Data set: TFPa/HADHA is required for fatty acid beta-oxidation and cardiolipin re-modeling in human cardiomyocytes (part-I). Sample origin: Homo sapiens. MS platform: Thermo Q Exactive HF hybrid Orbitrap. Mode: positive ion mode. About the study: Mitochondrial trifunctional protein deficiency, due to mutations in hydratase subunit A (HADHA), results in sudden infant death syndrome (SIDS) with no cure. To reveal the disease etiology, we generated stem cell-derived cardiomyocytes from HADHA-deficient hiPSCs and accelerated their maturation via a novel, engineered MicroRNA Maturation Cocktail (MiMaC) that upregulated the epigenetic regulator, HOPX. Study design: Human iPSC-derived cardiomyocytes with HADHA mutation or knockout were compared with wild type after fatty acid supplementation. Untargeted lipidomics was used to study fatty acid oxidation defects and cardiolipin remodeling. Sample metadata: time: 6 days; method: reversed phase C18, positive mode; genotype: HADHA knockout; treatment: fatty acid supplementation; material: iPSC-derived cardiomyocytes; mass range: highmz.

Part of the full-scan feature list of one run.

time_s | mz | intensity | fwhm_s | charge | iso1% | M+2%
299 | 1956.3848 | 2.8e5 | 5 | - | - | -
299 | 1488.0380 | 2.7e5 | 3 | - | - | -
299 | 1923.8847 | 2.6e5 | 4 | 1 | 119 | -
299 | 1948.4018 | 2.3e5 | 5 | 2 | 143 | -
299 | 1956.8723 | 2.3e5 | 9 | - | - | -
299 | 1964.3911 | 2.2e5 | 3 | - | - | -
299 | 1928.8826 | 2.0e5 | 4 | 1 | 157 | -
299 | 1978.8720 | 1.8e5 | 3 | - | - | -
300 | 1520.0572 | 3.8e5 | 3 | - | - | -
300 | 1947.8802 | 3.1e5 | 3 | 1 | 108 | -
300 | 1952.8747 | 2.5e5 | 5 | 1 | 109 | -
300 | 1546.5814 | 2.5e5 | 2 | 1 | 71 | -
300 | 1976.8881 | 2.0e5 | 3 | - | - | -
300 | 1617.0830 | 1.4e5 | 4 | - | - | -
300 | 1988.3800 | 1.4e5 | 3 | - | - | -
300 | 1511.0852 | 1.1e5 | 4 | - | - | -
300 | 1502.0156 | 3.9e5 | 3 | 1 | 105 | -
300 | 1951.3827 | 3.7e5 | 3 | 1 | 87 | -
300 | 1960.3926 | 3.4e5 | 4 | 1 | 99 | -
300 | 1949.9031 | 3.3e5 | 3 | - | - | -
300 | 1939.3847 | 3.3e5 | 5 | 1 | 97 | -
300 | 1557.6146 | 3.1e5 | 4 | - | - | -
300 | 1595.6086 | 2.8e5 | 3 | 1 | 50 | -
300 | 1938.8596 | 2.5e5 | 3 | 1 | 101 | 101
300 | 1927.8810 | 2.5e5 | 8 | - | - | -
300 | 1568.4678 | 2.5e5 | 3 | 1 | 123 | -
300 | 1461.0725 | 2.2e5 | 2 | - | - | -
300 | 1964.8786 | 1.9e5 | 3 | - | - | -
300 | 1929.3531 | 1.9e5 | 8 | 1 | 79 | -
300 | 1915.8632 | 1.9e5 | 3 | 1 | 132 | 77
300 | 1972.3811 | 1.9e5 | 3 | - | - | -
300 | 1593.6099 | 1.8e5 | 4 | - | - | -
300 | 1525.2077 | 1.7e5 | 2 | - | - | -
300 | 1966.3656 | 1.5e5 | 10 | - | - | -
300 | 1918.3545 | 1.5e5 | 4 | - | - | -
300 | 1430.0212 | 1.5e5 | 4 | - | - | -
300 | 1603.6187 | 1.5e5 | 4 | - | - | -
300 | 1650.0832 | 1.2e5 | 3 | - | - | -
301 | 1943.3535 | 1.9e5 | 7 | - | - | -
301 | 1966.8532 | 1.7e5 | 3 | 1 | 89 | -
301 | 1974.3752 | 1.7e5 | 3 | - | - | -
301 | 1562.0511 | 1.5e5 | 5 | - | - | -
301 | 1203.3298 | 8.1e4 | 3 | 2 | 162 | -
302 | 1595.0705 | 4.2e5 | 2 | - | - | -
302 | 1695.1445 | 4.1e5 | 2 | 1 | 114 | 62
302 | 1581.6268 | 4.1e5 | 3 | 1 | 70 | -
302 | 1559.5937 | 2.9e5 | 3 | 1 | 58 | -
302 | 1651.0772 | 2.6e5 | 2 | 1 | 78 | 66
302 | 1954.8767 | 2.0e5 | 2 | - | - | -
302 | 1977.8515 | 1.6e5 | 3 | - | - | -
302 | 1585.1036 | 1.4e5 | 2 | - | - | -
302 | 1671.1332 | 1.3e5 | 4 | - | - | -
302 | 1649.1472 | 1.2e5 | 3 | - | - | -
302 | 1587.0762 | 1.2e5 | 3 | - | - | -
302 | 1992.3741 | 1.1e5 | 2 | - | - | -
302 | 1594.5845 | 1.1e5 | 2 | - | - | -
302 | 1617.5899 | 8.3e4 | 4 | - | - | -
302 | 1479.0297 | 7.9e4 | 3 | - | - | -
302 | 1534.5683 | 7.5e4 | 3 | - | - | -
302 | 1486.0841 | 3.4e5 | 4 | 1 | 83 | -
302 | 1477.1449 | 3.4e5 | 5 | - | - | -
302 | 1625.0760 | 8.3e4 | 3 | - | - | -
302 | 1613.0729 | 4.9e4 | 2 | - | - | -
303 | 1577.0344 | 3.3e5 | 2 | - | - | -
303 | 1550.5655 | 1.8e5 | 5 | 1 | 93 | -
303 | 1450.1150 | 1.7e5 | 3 | 1 | 98 | -
303 | 1699.0701 | 1.5e5 | 2 | 1 | 95 | -
303 | 1957.3354 | 1.4e5 | 2 | 2 | 159 | -
303 | 1988.8546 | 1.2e5 | 3 | - | - | -
303 | 1961.3439 | 1.2e5 | 4 | 1 | 119 | -
303 | 1439.0194 | 1.2e5 | 1 | - | - | -
303 | 1281.8004 | 1.2e5 | 4 | - | - | -
303 | 1460.1057 | 1.1e5 | 2 | - | - | -
303 | 1599.0027 | 1.1e5 | 1 | - | - | -
303 | 1304.7863 | 1.0e5 | 2 | - | - | -
303 | 1297.8353 | 1.0e5 | 3 | - | - | -
303 | 1987.3425 | 9.5e4 | 3 | 1 | 156 | -
303 | 1478.0199 | 8.9e4 | 2 | - | - | -
303 | 1986.8364 | 8.6e4 | 3 | - | - | -
303 | 1998.3329 | 7.6e4 | 2 | 2 | 127 | -
303 | 1980.3329 | 6.9e4 | 2 | 2 | 122 | -
303 | 1983.8255 | 5.7e4 | 3 | 1 | 172 | -
303 | 1626.5622 | 5.6e4 | 3 | - | - | -
303 | 1916.3235 | 5.5e4 | 2 | 2 | 191 | -
303 | 1525.5652 | 5.2e4 | 5 | - | - | -
303 | 1907.8506 | 5.0e4 | 4 | - | - | -
304 | 1938.3303 | 2.7e5 | 2 | 1 | 67 | 43
304 | 1554.5625 | 2.5e5 | 3 | 1 | 58 | -
304 | 1944.3635 | 2.3e5 | 4 | 1 | 80 | -
304 | 1933.8462 | 1.7e5 | 4 | 2 | 118 | -
304 | 1532.3105 | 1.6e5 | 3 | 1 | 93 | -
304 | 1927.8329 | 1.6e5 | 2 | - | - | -
304 | 1931.8634 | 1.5e5 | 7 | - | - | -
304 | 1942.8458 | 1.4e5 | 2 | 1 | 124 | -
304 | 1925.8305 | 1.3e5 | 3 | 2 | 146 | -
304 | 1960.8457 | 1.1e5 | 8 | - | - | -
304 | 1575.5819 | 1.1e5 | 10 | - | - | -
304 | 1974.8353 | 9.6e4 | 4 | - | - | -
304 | 1909.8355 | 8.4e4 | 3 | 2 | 140 | -
304 | 1529.5533 | 8.4e4 | 3 | - | - | -
304 | 1917.8376 | 8.3e4 | 3 | - | - | -
304 | 1973.3369 | 8.1e4 | 4 | 1 | 133 | -
304 | 1982.3358 | 7.9e4 | 2 | - | - | -
304 | 1923.8312 | 1.1e5 | 4 | 2 | 127 | -
304 | 1914.3255 | 1.1e5 | 3 | 2 | 115 | -
304 | 1901.8238 | 1.1e5 | 2 | - | - | -
304 | 1901.3296 | 1.0e5 | 2 | - | - | -
304 | 1918.3374 | 8.8e4 | 3 | 1 | 109 | 89
305 | 1563.5828 | 2.6e5 | 4 | 1 | 78 | 70
305 | 1934.8530 | 2.5e5 | 5 | - | - | -
305 | 1935.3676 | 2.2e5 | 3 | 1 | 128 | -
305 | 1945.8638 | 2.2e5 | 3 | 2 | 127 | -
305 | 1936.8529 | 1.9e5 | 6 | 1 | 133 | -
305 | 1955.3620 | 1.7e5 | 8 | 2 | 122 | -
305 | 1922.3495 | 1.6e5 | 4 | 1 | 100 | 92
305 | 1931.3540 | 1.4e5 | 7 | 1 | 122 | -
305 | 1962.8346 | 1.2e5 | 4 | 1 | 111 | 76
305 | 1971.3444 | 1.1e5 | 2 | - | - | -
305 | 1915.8463 | 9.6e4 | 4 | - | - | -
305 | 1941.3421 | 8.4e4 | 4 | 2 | 142 | -
305 | 1907.3514 | 7.2e4 | 2 | - | - | -
305 | 1432.0365 | 4.0e5 | 4 | 1 | 102 | 38
305 | 1572.6023 | 2.9e5 | 6 | 1 | 69 | -
305 | 1537.0525 | 2.5e5 | 3 | - | - | -
305 | 1944.8841 | 2.4e5 | 3 | - | - | -
305 | 1950.8473 | 1.8e5 | 4 | - | - | -
305 | 1928.3440 | 1.8e5 | 4 | - | - | -
305 | 1561.5929 | 1.6e5 | 7 | - | - | -
305 | 1462.0858 | 1.6e5 | 3 | 1 | 98 | -
305 | 1930.8620 | 1.6e5 | 6 | - | - | -
305 | 1538.5782 | 1.4e5 | 2 | - | - | -
305 | 1969.8665 | 1.3e5 | 7 | - | - | -
305 | 1583.5928 | 1.3e5 | 4 | - | - | -
305 | 1585.5904 | 1.2e5 | 2 | - | - | -
305 | 1552.5943 | 1.2e5 | 4 | - | - | -
305 | 1495.0834 | 1.2e5 | 7 | - | - | -
305 | 1951.3561 | 1.1e5 | 5 | 1 | 111 | -
305 | 1967.3542 | 1.1e5 | 7 | 1 | 122 | -
305 | 1970.8389 | 1.0e5 | 3 | 1 | 113 | -
305 | 1919.8493 | 1.0e5 | 3 | 1 | 140 | -
305 | 1568.6017 | 9.9e4 | 3 | - | - | -
305 | 1454.0195 | 9.4e4 | 3 | 1 | 100 | -
305 | 1928.8296 | 9.2e4 | 4 | - | - | -
305 | 1899.8377 | 8.6e4 | 3 | - | - | -
306 | 1582.6084 | 1.1e5 | 2 | - | - | -
306 | 1542.5716 | 8.9e4 | 6 | - | - | -
306 | 1549.5834 | 8.6e4 | 3 | - | - | -
306 | 1496.0546 | 2.1e5 | 5 | 1 | 87 | -
306 | 1576.5906 | 1.4e5 | 3 | - | - | -
306 | 1637.1108 | 1.3e5 | 4 | - | - | -
306 | 1682.1281 | 1.1e5 | 4 | - | - | -
306 | 1588.5843 | 9.7e4 | 3 | 1 | 109 | 67
306 | 1981.3475 | 9.3e4 | 2 | 1 | 95 | -
306 | 1984.8636 | 9.1e4 | 4 | 2 | 144 | -
306 | 1572.1735 | 4.0e5 | 3 | - | - | -
306 | 1540.0860 | 3.9e5 | 4 | 1 | 147 | -
306 | 1602.0577 | 2.9e5 | 2 | - | - | -
306 | 1586.0696 | 1.8e5 | 5 | - | - | -
306 | 1494.0804 | 1.6e5 | 5 | - | - | -
306 | 1961.8747 | 1.5e5 | 3 | 1 | 71 | -
306 | 1586.5992 | 1.4e5 | 4 | - | - | -
306 | 1974.8741 | 1.3e5 | 6 | 1 | 82 | 81
306 | 1995.3621 | 1.3e5 | 6 | - | - | -
306 | 1970.3631 | 1.1e5 | 2 | - | - | -
306 | 1970.8707 | 1.0e5 | 4 | - | - | -
306 | 1584.5883 | 1.0e5 | 10 | - | - | -
306 | 1985.8461 | 9.9e4 | 9 | - | - | -
306 | 1597.5977 | 9.8e4 | 3 | - | - | -
306 | 1976.3352 | 9.5e4 | 10 | 1 | 136 | -
306 | 1307.8145 | 9.4e4 | 4 | - | - | -
306 | 1980.8785 | 9.3e4 | 6 | 1 | 106 | -
306 | 1625.0501 | 8.5e4 | 2 | - | - | -
306 | 1566.5827 | 8.0e4 | 2 | - | - | -
306 | 1228.3269 | 6.6e4 | 2 | - | - | -
306 | 1592.5784 | 6.1e4 | 3 | - | - | -
306 | 1558.5697 | 5.8e4 | 4 | - | - | -
307 | 1703.1333 | 3.9e5 | 2 | 1 | 79 | 54
307 | 1231.7627 | 3.0e5 | 3 | 1 | 63 | 25
307 | 1610.0865 | 2.9e5 | 3 | 1 | 87 | 82
307 | 1539.1482 | 2.9e5 | 3 | - | - | -
307 | 1642.1020 | 1.8e5 | 3 | 1 | 103 | 88
307 | 1972.3652 | 1.4e5 | 4 | - | - | -
307 | 1678.1191 | 1.4e5 | 2 | - | - | -
307 | 1681.1249 | 1.2e5 | 6 | - | - | -
307 | 1634.1071 | 1.1e5 | 5 | - | - | -
307 | 1987.8719 | 9.0e4 | 5 | 1 | 108 | -
307 | 1992.3580 | 8.9e4 | 6 | 1 | 99 | -
307 | 1498.0675 | 8.7e4 | 2 | - | - | -
307 | 1993.8646 | 8.5e4 | 4 | - | - | -
307 | 1620.5918 | 8.4e4 | 7 | - | - | -
307 | 1636.5865 | 7.7e4 | 6 | - | - | -
307 | 1996.8560 | 7.5e4 | 8 | 2 | 124 | -
307 | 1660.0832 | 7.3e4 | 4 | 1 | 71 | -
307 | 1726.1119 | 6.3e4 | 2 | 1 | 122 | -
307 | 1639.5933 | 6.2e4 | 6 | 1 | 63 | -
307 | 1858.2676 | 5.5e4 | 4 | - | - | -
307 | 1226.8090 | 4.6e4 | 2 | - | - | -
307 | 1225.8252 | 3.6e4 | 5 | - | - | -
308 | 1650.0883 | 3.8e5 | 5 | 1 | 86 | -
308 | 1587.0634 | 1.4e5 | 5 | - | - | -
